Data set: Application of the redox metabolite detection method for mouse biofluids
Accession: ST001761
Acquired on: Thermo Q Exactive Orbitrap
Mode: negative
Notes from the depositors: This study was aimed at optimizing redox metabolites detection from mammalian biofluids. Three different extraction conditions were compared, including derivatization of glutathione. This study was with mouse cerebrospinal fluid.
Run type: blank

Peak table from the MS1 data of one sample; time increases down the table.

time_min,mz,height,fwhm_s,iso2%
5.75,143.918,1.8e5,26,-
5.75,394.972,5.4e4,6,-
5.75,111.047,4.0e4,137,-
5.75,123.058,3.6e4,129,-
5.75,253.148,3.0e4,4,-
5.78,128.999,2.0e5,12,-
5.78,79.958,5.8e4,18,-
5.78,294.184,4.5e4,95,-
5.78,170.105,3.2e4,26,-
5.80,76.971,2.2e5,9,-
5.80,96.979,9.9e4,14,-
5.80,149.099,5.2e4,381,-
5.80,92.027,3.5e4,11,-
5.80,197.157,3.0e4,69,-
5.83,220.183,4.0e5,47,-
5.83,87.010,7.6e4,190,-
5.83,170.030,4.0e4,152,-
5.83,213.145,3.4e4,188,-
5.85,123.904,1.4e5,15,-
5.85,137.038,1.2e5,23,-
5.88,93.036,2.0e5,23,-
5.88,394.973,1.3e5,3,-
5.88,116.937,1.0e5,12,-
5.88,172.003,3.9e4,41,-
5.88,206.953,3.5e4,54,-
5.88,170.085,3.0e4,56,-
5.88,180.037,2.8e4,41,-
5.90,135.032,1.8e5,14,-
5.90,147.032,1.4e5,54,-
5.90,129.057,1.4e5,161,-
5.90,125.902,6.1e4,14,-
5.90,120.550,2.8e4,8,-
5.93,95.982,1.5e5,48,-
5.93,88.042,3.3e4,129,-
5.93,136.977,2.9e4,41,-
5.93,134.049,2.8e4,47,-
5.95,166.064,1.2e5,9,-
5.95,205.163,1.1e5,95,-
5.95,79.959,5.5e4,26,-
6.01,166.052,2.7e5,6,-
